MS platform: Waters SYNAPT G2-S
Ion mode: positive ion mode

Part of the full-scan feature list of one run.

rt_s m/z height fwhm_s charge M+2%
37 110.071 5.0e3 34 - -
42 144.102 2.2e6 13 1 -
42 114.066 3.8e5 21 - -
42 166.084 1.1e5 21 - -
42 132.077 5.6e4 24 - -
42 182.058 4.2e4 21 - -
42 160.097 2.5e4 24 1 -
42 164.930 4.0e3 21 - -
46 252.972 1.4e4 17 - -
46 156.077 7.4e3 22 - -
46 212.103 7.2e3 12 - -
46 100.076 6.6e3 21 - -
46 274.954 5.8e3 12 - -
46 258.980 5.6e3 12 - -
51 236.998 3.1e4 20 - -
51 152.032 1.3e4 13 - -
51 267.059 1.2e4 17 1 -
51 132.987 7.0e3 20 - -
51 130.050 6.4e3 20 - -
51 343.063 5.1e3 13 - -
51 144.066 4.4e3 13 - -
51 226.069 4.2e3 17 - -
51 145.050 3.9e3 13 - -
54 215.016 1.2e5 17 1 1
54 367.149 5.5e4 12 1 -
54 167.056 5.2e4 12 - -
54 204.123 2.8e4 17 - -
54 142.086 2.1e4 17 - -
54 181.072 1.0e4 15 - -
54 137.046 9.5e3 12 - -
54 110.035 6.4e3 15 - -
54 393.982 6.1e3 20 - -
54 423.007 5.2e3 17 - -
54 127.039 4.8e3 15 - -
54 150.078 3.8e3 17 - -
54 269.074 3.5e3 20 - -
59 166.072 7.5e4 15 1 -
59 325.052 9.8e3 20 1 -
59 201.956 6.2e3 25 - -
59 220.119 6.0e3 20 - -
59 149.046 5.3e3 15 - -
59 153.040 4.0e3 15 - -
59 224.053 3.7e3 15 - -
59 222.074 3.7e3 20 - -
63 202.118 3.7e4 17 1 -
63 344.058 2.6e4 12 1 -
63 146.081 1.8e4 12 - -
63 136.076 1.5e4 17 - -
63 160.108 1.4e4 12 - -
63 235.119 1.2e4 17 - -
63 262.128 1.2e4 17 - -
63 204.134 1.1e4 12 - -
63 182.081 9.0e3 20 - -
63 123.044 8.8e3 17 - -
63 165.055 8.7e3 17 - -
63 119.049 8.2e3 17 - -
63 367.062 8.0e3 20 - -
63 215.139 6.4e3 17 - -
63 180.052 5.6e3 17 - -
63 212.053 4.8e3 20 - -
63 184.058 4.3e3 17 - -
63 383.094 4.1e3 17 - -
63 180.102 3.9e3 33 - -
63 110.060 3.5e3 32 - -
66 247.129 1.6e4 20 - -
66 118.086 8.1e3 20 - -
66 284.019 6.9e3 15 - -
66 122.096 6.1e3 15 - -
66 384.186 5.7e3 28 - -
66 216.032 5.3e3 24 - -
66 262.038 5.3e3 24 - -
66 199.108 5.1e3 25 - -
66 303.069 4.7e3 20 - -
66 306.001 4.5e3 15 - -
66 300.107 3.6e3 15 - -
71 231.084 1.7e4 17 1 -
71 379.085 8.1e3 25 1 -
71 357.103 5.3e3 20 1 -
71 341.047 4.9e3 20 - -
71 112.051 4.3e3 28 - -
71 198.074 4.0e3 20 - -
71 167.032 3.9e3 28 - -
75 241.154 4.1e4 33 1 -
75 170.092 2.8e4 17 - -
75 245.161 3.8e3 17 - -
79 174.124 9.3e4 21 - -
79 144.066 7.0e3 21 - -
79 260.058 6.3e3 16 - -
79 326.086 6.0e3 28 - -
83 153.066 1.6e5 16 1 -
83 120.081 6.0e4 16 1 -
83 276.144 4.8e4 12 - -
83 343.063 2.5e4 16 - -
83 136.040 2.5e4 16 - -
83 103.054 6.4e3 16 - -
83 175.048 6.3e3 13 - -
83 137.045 6.1e3 28 - -
83 365.045 4.0e3 20 - -
88 229.155 2.8e5 48 1 -
88 154.050 5.4e4 15 - -
88 114.066 2.7e4 20 - -
88 218.139 1.3e4 15 - -
88 239.100 1.1e4 12 - -
88 261.098 7.4e3 15 - -
88 145.049 4.9e3 15 - -
88 256.118 4.6e3 15 - -
88 173.078 4.6e3 23 - -
88 311.073 3.9e3 12 - -
88 205.052 3.9e3 23 - -
91 203.082 2.7e4 17 - -
91 182.067 2.5e4 17 - -
91 257.113 1.9e4 12 - -
91 166.050 1.5e4 17 - -
91 221.092 1.4e4 17 - -
91 175.087 1.4e4 17 - -
91 260.149 1.4e4 17 1 -
91 168.062 1.3e4 25 - -
91 407.115 1.1e4 17 - -
91 184.060 9.8e3 12 - -
91 130.065 8.0e3 17 - -
91 157.076 7.0e3 17 1 -
91 152.032 6.9e3 32 - -
91 158.060 5.7e3 17 - -
91 148.039 5.2e3 17 - -
91 295.089 4.1e3 12 - -
91 242.045 3.8e3 20 - -
94 136.062 2.3e4 20 - -
94 139.050 7.9e3 12 - -
94 210.074 5.9e3 15 - -
94 279.094 3.7e3 20 - -
99 262.165 9.2e4 17 - -
99 249.084 1.7e4 17 - -
99 150.092 1.4e4 17 - -
99 339.068 3.8e3 33 - -
103 303.095 2.2e5 12 - -
103 290.159 2.0e5 22 1 -
103 167.056 1.3e5 13 - -
103 367.149 7.2e4 17 - -
103 130.050 4.0e4 22 - -
103 223.105 3.6e4 17 - -
103 231.084 3.5e4 17 - -
103 166.072 1.8e4 12 - -
103 129.066 1.0e4 29 - -
103 107.049 9.9e3 25 - -
103 152.071 7.8e3 34 - -
103 194.104 6.0e3 13 - -
103 124.040 5.4e3 25 - -
103 238.069 4.9e3 17 - -
103 169.097 4.6e3 25 - -
103 286.069 4.6e3 20 - -
108 120.081 3.3e5 17 - -
108 327.068 2.4e5 17 1 -
108 121.029 8.9e4 17 - -
108 129.055 6.0e4 17 - -
108 166.086 3.7e4 17 - -
108 103.054 3.5e4 24 - -
108 181.097 2.5e4 29 - -
108 218.043 2.3e4 25 - -
108 184.097 1.9e4 17 - -
108 332.140 1.7e4 29 - -
108 256.118 1.4e4 17 - -
108 163.087 1.3e4 29 - -
108 401.140 9.6e3 17 - -
108 110.035 9.3e3 12 - -
108 154.060 8.7e3 21 - -
108 192.066 7.6e3 17 - -
108 118.086 7.6e3 17 - -
108 127.039 7.3e3 17 - -
108 211.107 6.4e3 38 - -
108 154.050 5.4e3 17 - -
108 209.092 5.1e3 34 - -
108 180.102 5.0e3 29 - -
108 192.102 4.8e3 42 - -
108 236.091 4.8e3 34 - -
108 204.086 4.4e3 34 - -
108 126.055 4.4e3 17 - -
108 138.091 4.3e3 21 - -
108 111.044 4.0e3 25 - -
108 124.076 3.9e3 17 - -
108 224.091 3.6e3 29 - -
108 226.069 3.5e3 22 - -
111 180.088 7.9e5 13 - -
111 181.072 1.4e5 21 - -
111 132.045 1.0e5 12 - -
111 279.133 2.6e4 17 - -
111 367.062 2.0e4 17 - -
111 221.092 1.5e4 17 - -
111 346.222 1.5e4 17 - -
111 227.103 1.3e4 29 - -
111 175.087 1.3e4 13 - -
111 213.075 1.1e4 17 - -
111 199.021 1.0e4 17 - -
111 274.164 9.1e3 21 - -
111 148.112 7.4e3 13 - -
111 263.102 7.2e3 38 - -
111 183.076 6.0e3 13 - -
111 254.102 5.5e3 21 - -
111 208.097 5.4e3 38 - -
111 212.091 4.5e3 26 - -
111 353.085 4.4e3 25 - -
111 150.055 4.3e3 17 - -
111 260.058 4.1e3 17 - -
111 326.086 3.5e3 25 - -
111 122.025 3.5e3 38 - -
116 151.039 1.7e5 16 - -
116 126.092 1.4e5 26 - -
116 197.067 6.6e4 12 - -
116 201.123 5.4e4 16 - -
116 132.102 5.1e4 12 - -
116 275.111 3.9e4 21 - -
116 123.044 1.8e4 12 - -
116 255.134 1.7e4 16 - -
116 248.053 1.6e4 16 - -
116 314.159 1.6e4 16 - -
116 197.092 1.5e4 12 - -
116 229.118 1.5e4 16 - -
116 248.131 1.3e4 21 - -
116 213.123 1.3e4 16 - -
116 116.071 9.7e3 38 - -
116 326.132 9.5e3 16 - -
116 167.069 8.9e3 21 - -
116 255.084 8.6e3 21 - -
116 195.113 7.5e3 21 - -
116 198.112 7.4e3 12 - -
116 215.089 7.0e3 16 - -
116 269.111 6.8e3 29 - -
116 245.098 6.2e3 24 - -
116 362.155 5.7e3 24 - -
116 237.124 5.3e3 42 - -
116 183.113 5.2e3 16 - -
116 134.060 4.7e3 29 - -
116 238.107 4.6e3 26 - -
116 243.084 3.8e3 21 - -
116 250.109 3.8e3 17 - -
116 155.070 3.5e3 29 - -
120 211.058 9.7e5 12 - -
120 188.071 2.2e5 16 - -
120 146.060 9.6e4 17 - -
120 281.113 7.2e4 16 - -
120 333.115 4.6e4 21 - -
120 144.081 3.2e4 26 - -
120 235.108 3.2e4 17 - -
120 385.146 2.8e4 12 - -
120 153.055 2.8e4 17 - -
120 302.196 2.6e4 17 - -
120 399.125 2.4e4 17 - -
120 205.097 2.1e4 17 - -
120 170.060 1.4e4 29 - -
120 125.060 1.3e4 17 - -
120 277.116 1.2e4 12 - -
120 195.065 1.0e4 17 - -
120 143.072 9.3e3 34 - -
120 381.078 7.7e3 34 - -
120 252.085 7.1e3 34 - -
120 176.071 7.1e3 21 - -
120 190.086 7.0e3 26 - -
120 196.096 6.9e3 63 - -
120 209.128 6.7e3 17 - -
120 142.065 5.4e3 38 - -
120 115.054 4.4e3 21 - -
120 267.133 4.3e3 21 - -
120 160.076 4.3e3 24 - -
124 162.055 5.2e4 16 - -
124 264.086 4.8e4 17 - -
124 395.094 4.7e4 16 - -
124 295.128 4.2e4 16 - -
124 320.140 1.8e4 21 - -
124 288.180 1.7e4 16 - -
124 246.076 1.5e4 25 - -
124 261.123 1.2e4 21 - -
124 137.060 8.8e3 21 - -
124 427.157 7.6e3 17 - -
124 403.157 5.3e3 21 - -
124 151.075 3.6e3 42 - -
124 194.081 3.6e3 21 - -
129 439.113 4.4e5 12 - -
129 197.128 4.5e4 17 - -
129 147.044 2.7e4 26 - -
129 383.130 1.8e4 21 - -
129 307.127 1.8e4 17 - -
129 179.070 1.2e4 17 - -
129 393.078 1.1e4 25 - -
129 272.092 9.3e3 17 - -
129 119.049 8.8e3 33 - -
129 154.086 8.6e3 26 - -
129 425.141 5.7e3 83 - -
129 109.065 4.2e3 42 - -
129 379.099 4.2e3 38 - -
132 332.142 1.0e7 12 - -
132 288.152 7.0e6 12 - -
132 333.144 5.7e6 12 - -
132 245.109 2.8e6 12 1 7
132 204.068 1.1e5 17 - -
132 232.060 8.3e4 21 - -
132 364.129 5.5e4 21 1 -
132 232.096 3.7e4 17 - -
132 269.148 2.2e4 17 - -
132 218.083 2.1e4 22 - -
132 206.081 1.9e4 17 - -
132 216.068 1.9e4 25 - -
132 163.041 1.5e4 17 - -
132 230.083 1.2e4 25 - -
132 192.066 1.2e4 26 - -
137 130.050 1.9e6 17 - -
137 265.118 1.1e6 17 - -
137 248.091 3.2e5 17 - -
137 136.076 2.7e5 17 - -
137 129.066 2.4e5 17 - -
137 288.103 1.3e5 14 - -
137 147.077 1.2e5 17 - -
137 219.113 5.7e4 29 - -
137 220.097 4.4e4 17 - -
137 220.060 1.7e4 38 - -
137 267.122 1.7e4 38 - -
137 348.134 1.2e4 26 - -
137 340.175 1.1e4 29 - -
137 202.087 7.8e3 12 - -
137 331.134 5.2e3 21 - -
137 174.055 4.6e3 26 - -
141 177.055 6.1e5 17 1 -
141 145.029 3.1e5 17 - -
141 118.065 2.0e5 21 - -
141 274.068 8.5e4 26 - -
141 149.060 4.9e4 17 - -
141 243.134 1.4e4 24 - -
141 226.107 6.2e3 43 - -
141 180.065 5.8e3 47 - -
141 105.070 4.5e3 26 - -
141 467.187 4.3e3 21 - -
146 455.108 1.8e5 24 - -
146 130.066 1.5e5 16 1 -
146 302.196 7.0e4 12 1 -
146 158.060 3.0e4 12 - -
146 554.140 1.5e4 12 - -
146 281.099 1.4e4 16 - -
146 423.161 1.2e4 16 1 -
146 397.109 8.1e3 38 - -
146 316.212 8.0e3 21 - -
146 309.084 7.1e3 24 - -
146 107.049 7.0e3 24 - -
146 318.227 4.6e3 17 - -
146 209.079 3.9e3 29 - -
146 247.131 3.8e3 25 - -
149 283.115 1.6e5 21 - -
149 538.140 6.5e4 24 - -
149 342.190 4.5e3 33 - -
153 239.089 6.8e4 16 - -
153 381.117 3.7e4 21 - -
153 254.100 2.6e4 16 - -
153 367.136 1.1e4 16 - -
153 269.136 9.8e3 21 - -
153 205.085 9.5e3 21 - -
153 146.060 7.1e3 16 - -
153 425.176 6.2e3 41 1 -
153 335.073 5.9e3 16 - -
153 191.106 3.6e3 21 - -
158 364.129 5.2e5 17 1 -
158 374.084 9.0e4 17 - -
158 225.110 5.8e4 17 - -
158 369.151 5.0e4 25 - -
158 130.050 4.4e4 17 - -
158 344.206 1.3e4 29 1 -
158 135.044 1.1e4 12 - -
158 265.105 6.5e3 49 - -
158 373.146 6.3e3 17 - -
158 242.081 5.8e3 17 - -
158 208.095 5.4e3 12 - -
158 497.118 5.3e3 17 - -
158 249.110 4.5e3 21 - -
158 149.096 4.0e3 67 - -
158 371.130 3.9e3 25 - -
158 471.182 3.7e3 17 - -
158 193.121 3.6e3 29 - -
161 320.104 2.0e5 17 - -
161 241.105 1.6e5 25 - -
161 288.084 1.4e5 13 - -
161 319.126 5.6e4 29 - -
161 211.144 4.5e4 22 - -
161 266.102 1.6e4 25 - -
161 383.130 1.5e4 21 1 -
161 365.122 1.3e4 22 - -
161 223.094 1.0e4 17 - -
161 330.227 8.9e3 22 1 -
161 297.144 8.5e3 29 - -
161 257.071 6.2e3 25 - -
161 211.093 6.0e3 13 - -
161 137.096 5.8e3 25 - -
161 260.090 5.8e3 22 - -
161 119.086 5.6e3 17 - -
161 357.115 5.6e3 25 - -
161 343.087 5.6e3 33 - -
161 439.156 4.7e3 33 1 -
161 453.207 3.9e3 33 - -
161 325.126 3.6e3 21 - -
166 378.109 7.7e5 13 - -
166 237.073 7.6e4 21 - -
166 360.098 4.2e4 24 - -
166 451.192 3.3e4 17 - -
166 217.040 9.6e3 58 - -
166 471.218 6.8e3 24 - -
